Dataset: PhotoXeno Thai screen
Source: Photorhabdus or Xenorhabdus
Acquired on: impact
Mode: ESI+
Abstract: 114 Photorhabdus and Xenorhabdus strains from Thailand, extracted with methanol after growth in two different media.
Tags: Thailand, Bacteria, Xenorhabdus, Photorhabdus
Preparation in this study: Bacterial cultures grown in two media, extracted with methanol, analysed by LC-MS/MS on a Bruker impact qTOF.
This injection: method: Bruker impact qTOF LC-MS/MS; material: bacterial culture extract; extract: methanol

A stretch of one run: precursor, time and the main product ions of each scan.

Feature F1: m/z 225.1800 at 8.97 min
INTERMEDIATE, 5-30%: 125.0592, 107.0846, 223.1686, 95.0845, 210.1568, 97.0636, 183.1379, 139.0751, 127.0748, 97.0272, 112.0470
DOMINANT, >30%: 111.0430, 209.1534, 113.0590

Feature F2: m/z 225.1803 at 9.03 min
INTERMEDIATE, 5-30%: 223.1694, 107.0847, 125.0592, 210.1566, 95.0845, 97.0636, 107.0482, 121.0641, 97.0272, 183.1382, 127.0746
DOMINANT, >30%: 111.0432, 209.1535, 113.0588

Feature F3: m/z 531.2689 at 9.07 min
MINOR, <5%: 111.0432, 135.0791, 122.0819, 110.0593, 171.0846, 189.0951, 100.0754
INTERMEDIATE, 5-30%: 170.0811, 128.0702, 133.0641, 120.0883, 188.0920, 263.1277
DOMINANT, >30%: 119.0847

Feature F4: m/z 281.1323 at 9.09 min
INTERMEDIATE, 5-30%: 203.0862, 202.0777, 204.0920, 221.0916, 235.1125, 193.0971, 205.1009, 190.0787, 107.0843, 105.0333, 155.0598
DOMINANT, >30%: 220.0879, 192.0929, 191.0854

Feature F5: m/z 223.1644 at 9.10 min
INTERMEDIATE, 5-30%: 107.0848, 125.0588, 97.0637, 95.0843, 210.1568, 183.1380, 97.0273, 121.0641, 95.0481, 109.0639, 112.0472
DOMINANT, >30%: 111.0432, 209.1536, 113.0590

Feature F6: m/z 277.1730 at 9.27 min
INTERMEDIATE, 5-30%: 202.0772, 204.0931, 205.0989, 235.1105, 221.0913, 193.0973, 219.0801, 155.0598, 136.9322, 142.0396
DOMINANT, >30%: 220.0885, 192.0929, 191.0857, 203.0850

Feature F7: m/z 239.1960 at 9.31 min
INTERMEDIATE, 5-30%: 125.0593, 95.0845, 107.0845, 237.1841, 97.0643, 109.1000, 121.0644, 95.0482, 224.1728, 127.0745, 112.0471
DOMINANT, >30%: 111.0433, 223.1691, 113.0589

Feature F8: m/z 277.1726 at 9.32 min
INTERMEDIATE, 5-30%: 202.0771, 205.1004, 204.0943, 219.0809, 221.0914, 193.0962, 115.0538, 190.0766, 155.0595, 178.0757
DOMINANT, >30%: 220.0881, 192.0931, 191.0855, 203.0854

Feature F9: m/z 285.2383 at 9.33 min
INTERMEDIATE, 5-30%: 203.0844, 204.0919, 202.0765, 115.0530, 95.0845, 205.0990, 190.0807, 120.0809, 172.0485
DOMINANT, >30%: 192.0933, 193.0963, 221.0910, 220.0889, 191.0840

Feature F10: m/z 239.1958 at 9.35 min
INTERMEDIATE, 5-30%: 237.1848, 95.0844, 107.0846, 125.0592, 97.0637, 224.1728, 109.1002, 127.0746, 121.1004, 121.0641, 109.0639
DOMINANT, >30%: 111.0431, 223.1690, 113.0587

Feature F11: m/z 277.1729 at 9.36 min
INTERMEDIATE, 5-30%: 203.0846, 202.0774, 205.1010, 204.0931, 115.0537, 221.0930, 193.0973, 150.0549, 219.0808, 190.0773
DOMINANT, >30%: 220.0880, 192.0930, 191.0857, 277.1770

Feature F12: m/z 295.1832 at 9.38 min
INTERMEDIATE, 5-30%: 115.0543, 139.0760, 149.9958, 173.0082, 205.1047, 207.0692, 192.0936, 221.0927
DOMINANT, >30%: 239.2027, 107.0842, 220.0903, 178.0779, 135.0782, 120.9948

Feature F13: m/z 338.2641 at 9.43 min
INTERMEDIATE, 5-30%: 293.2687, 236.2002, 240.2035, 238.2186, 282.2805, 129.1026, 114.0899, 222.8974, 139.1086, 261.1846, 152.1063
DOMINANT, >30%: 292.2641, 239.2015, 101.0023

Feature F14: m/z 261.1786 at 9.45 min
INTERMEDIATE, 5-30%: 129.0693, 130.0734, 181.1026, 156.0800, 143.0836, 105.0681, 111.0428
DOMINANT, >30%: 259.1706, 192.0948, 131.0851, 117.0697, 217.1215, 159.0802, 191.0849

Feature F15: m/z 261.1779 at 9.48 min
INTERMEDIATE, 5-30%: 167.0718, 95.0835, 144.0789, 101.9492, 111.0411, 115.0558
DOMINANT, >30%: 259.1683, 105.0692, 159.0786, 155.0829, 117.0687, 131.0870, 121.0639, 217.1245

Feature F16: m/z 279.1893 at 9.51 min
INTERMEDIATE, 5-30%: 203.0853, 202.0777, 221.0923, 204.0932, 205.0995, 149.0597, 195.1366, 193.0968, 190.0787, 135.0797
DOMINANT, >30%: 220.0890, 192.0929, 191.0851, 197.1531

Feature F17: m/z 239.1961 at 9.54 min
INTERMEDIATE, 5-30%: 95.0844, 237.1848, 107.0845, 125.0590, 97.0637, 107.0481, 224.1725, 121.1004, 109.1003, 127.0746, 97.0273
DOMINANT, >30%: 111.0431, 223.1689, 113.0588

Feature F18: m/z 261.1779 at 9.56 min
INTERMEDIATE, 5-30%: 101.9477, 168.0782, 244.1377, 113.0599, 95.0852, 117.0681, 155.0851
DOMINANT, >30%: 259.1709, 167.0723, 111.0424, 192.0925, 217.1187, 131.0836, 191.0860

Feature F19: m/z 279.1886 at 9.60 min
INTERMEDIATE, 5-30%: 221.0919, 204.0922, 202.0781, 193.0961, 205.1002, 235.1102, 198.1559, 155.0596, 219.0807
DOMINANT, >30%: 192.0929, 220.0881, 191.0847, 197.1527, 203.0853

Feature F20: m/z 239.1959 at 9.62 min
INTERMEDIATE, 5-30%: 95.0844, 237.1849, 125.0590, 107.0846, 97.0637, 224.1724, 109.1001, 121.1004, 127.0746, 197.1533, 97.0273
DOMINANT, >30%: 111.0431, 223.1690, 113.0588

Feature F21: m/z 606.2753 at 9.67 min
MINOR, <5%: 327.0272, 313.2635, 216.0645, 239.2009, 98.9822, 135.1182
INTERMEDIATE, 5-30%: 155.0093, 312.2624, 234.9763, 309.0138, 173.0221, 291.0059, 606.2819
DOMINANT, >30%: 311.2581

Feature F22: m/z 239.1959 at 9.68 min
INTERMEDIATE, 5-30%: 95.0844, 237.1850, 107.0845, 125.0591, 97.0637, 224.1724, 197.1534, 121.1006, 109.1002, 97.0273, 127.0748
DOMINANT, >30%: 111.0431, 223.1690, 113.0588

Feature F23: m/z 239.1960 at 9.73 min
INTERMEDIATE, 5-30%: 95.0843, 237.1847, 125.0591, 107.0845, 97.0637, 224.1726, 109.1002, 197.1533, 121.1004, 127.0748, 97.0273
DOMINANT, >30%: 111.0431, 223.1690, 113.0588

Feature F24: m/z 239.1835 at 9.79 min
INTERMEDIATE, 5-30%: 95.0844, 237.1847, 107.0845, 125.0591, 97.0637, 224.1724, 121.1003, 197.1533, 109.1001, 127.0746, 97.0272
DOMINANT, >30%: 111.0431, 223.1690, 113.0588

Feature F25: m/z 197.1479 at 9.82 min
INTERMEDIATE, 5-30%: 99.0413, 126.0406, 106.9909, 139.1116
DOMINANT, >30%: 111.0436, 98.0580, 95.0473, 154.0741, 109.0641, 95.0845, 107.0488, 124.1107, 100.0740, 112.0479

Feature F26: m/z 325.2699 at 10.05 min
INTERMEDIATE, 5-30%: 281.1587, 240.2015, 220.0784, 260.1328, 97.0618, 119.0849, 182.1553, 97.1000, 177.0795, 193.1031, 131.0013, 142.0610
DOMINANT, >30%: 239.2012, 234.1300

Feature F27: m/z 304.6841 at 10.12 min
INTERMEDIATE, 5-30%: 253.1622, 175.1101, 154.9836, 115.0384, 137.0765, 232.1457, 296.7053, 154.9424, 246.1669
DOMINANT, >30%: 136.9735, 134.9544, 301.2146, 285.1378, 105.0680

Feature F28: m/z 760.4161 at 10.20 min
MINOR, <5%: 229.1542, 326.2463, 608.4960, 586.3950, 632.3663
INTERMEDIATE, 5-30%: 609.3815, 631.3607, 610.3854
DOMINANT, >30%: 608.3781, 630.3609

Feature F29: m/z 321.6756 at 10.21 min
MINOR, <5%: 121.0994, 295.6840, 304.6876, 97.1000, 123.1185, 111.0430, 135.1155, 111.0812
INTERMEDIATE, 5-30%: 241.2061, 223.1682, 224.1730, 95.0851
DOMINANT, >30%: 240.2042, 239.2005

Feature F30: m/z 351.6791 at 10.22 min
INTERMEDIATE, 5-30%: 312.6759, 238.2171, 321.6803, 307.2845, 236.1997, 259.1192, 264.2318, 152.1069, 250.2158, 330.6881, 284.1415, 110.0583, 239.2075
DOMINANT, >30%: 306.2789

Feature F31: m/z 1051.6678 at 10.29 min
INTERMEDIATE, 5-30%: 448.2809, 488.2769, 343.1339, 326.2769, 690.9355, 678.7228, 375.2485
DOMINANT, >30%: 466.2926, 325.2716, 608.3783, 586.3939, 510.2585, 261.1617, 467.2924

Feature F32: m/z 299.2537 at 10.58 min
INTERMEDIATE, 5-30%: 218.1547, 154.9456, 128.0878, 296.2687, 101.0577
DOMINANT, >30%: 109.1006, 220.0879, 202.0768, 97.0992, 101.9481, 136.9325, 192.0919, 95.0850, 228.9763

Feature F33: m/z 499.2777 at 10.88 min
MINOR, <5%: 340.2945, 164.0085, 325.2738, 379.2825, 475.2132, 442.2397
INTERMEDIATE, 5-30%: 339.2896, 460.2534, 441.2366, 195.0023, 120.9655, 145.9982, 176.9924
DOMINANT, >30%: 459.2478

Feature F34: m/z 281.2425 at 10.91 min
INTERMEDIATE, 5-30%: 203.0855, 95.0847, 221.0931, 136.9313, 204.0906, 202.0778, 205.1007, 121.0137, 97.0277, 225.1856, 109.0636
DOMINANT, >30%: 220.0885, 192.0927, 191.0855

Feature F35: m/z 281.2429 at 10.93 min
INTERMEDIATE, 5-30%: 203.0847, 97.0271, 95.0848, 193.0956, 125.0592, 205.0997, 221.0913, 111.0430, 202.0782, 109.1002
DOMINANT, >30%: 220.0882, 192.0929, 191.0852, 225.1851

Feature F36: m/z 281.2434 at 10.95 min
MINOR, <5%: 221.0910, 202.0777, 205.1008, 109.0638, 111.0428
INTERMEDIATE, 5-30%: 220.0883, 192.0931, 191.0857, 225.1846, 97.0277, 203.0853, 95.0845, 211.1688
DOMINANT, >30%: 281.2473

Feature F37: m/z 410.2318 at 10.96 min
MINOR, <5%: 308.1661, 310.1557, 284.1324, 410.2352, 327.1837, 249.0932
INTERMEDIATE, 5-30%: 326.1796, 309.1517, 197.0263, 240.0777, 160.0789, 129.1095
DOMINANT, >30%: 128.1065, 239.0737

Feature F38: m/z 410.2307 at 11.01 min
MINOR, <5%: 328.1827, 197.0478, 308.1654
INTERMEDIATE, 5-30%: 326.1790, 309.1514, 129.1084, 197.0267, 240.0767, 410.2364, 267.1062, 310.1550, 327.1833
DOMINANT, >30%: 128.1064, 239.0732

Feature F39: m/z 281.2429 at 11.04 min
INTERMEDIATE, 5-30%: 202.0779, 205.0987, 221.0912, 115.0530, 204.0915, 193.0952, 95.0837, 219.0808, 211.1692, 235.1123
DOMINANT, >30%: 220.0879, 192.0929, 191.0855, 203.0845

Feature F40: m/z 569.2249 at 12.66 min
MINOR, <5%: 175.0346, 158.9668, 226.9518, 101.0981, 304.2558, 374.1080, 368.9312, 213.1248, 355.1331, 371.2296, 311.1263, 324.1177, 131.0034
DOMINANT, >30%: 569.2291

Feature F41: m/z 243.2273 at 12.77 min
INTERMEDIATE, 5-30%: 197.1530, 111.0427, 97.0638, 97.1002, 224.1727, 103.0723, 154.0721, 98.0592, 117.0900
DOMINANT, >30%: 239.2010, 120.0808, 240.2039, 95.0850, 113.0588

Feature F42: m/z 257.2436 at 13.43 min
INTERMEDIATE, 5-30%: 97.0646, 95.0842, 166.0654, 168.0779, 121.1001, 155.0617, 109.1010, 105.0683, 132.9914, 97.1005, 123.1184, 131.1053
DOMINANT, >30%: 167.0726, 103.0738

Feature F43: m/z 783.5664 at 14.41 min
MINOR, <5%: 301.1410, 395.3032, 415.2729
INTERMEDIATE, 5-30%: 394.3007, 414.2695
DOMINANT, >30%: 393.2972, 413.2658

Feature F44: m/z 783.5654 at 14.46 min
MINOR, <5%: 301.1418, 395.3041
INTERMEDIATE, 5-30%: 394.3008, 414.2702
DOMINANT, >30%: 393.2974, 413.2658

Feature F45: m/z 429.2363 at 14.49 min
INTERMEDIATE, 5-30%: 180.9803, 247.0617, 263.0582, 194.9975, 180.0032, 165.9855, 265.0754, 427.3036, 175.0338
DOMINANT, >30%: 158.9647, 226.9523, 179.0009, 164.9861, 427.2502

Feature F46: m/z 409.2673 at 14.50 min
INTERMEDIATE, 5-30%: 302.1434, 406.3470, 171.0095, 107.9660, 204.0581, 407.3496, 176.0341, 406.2549, 289.1010, 255.1776
DOMINANT, >30%: 301.1409, 189.0161, 135.0022, 175.0355
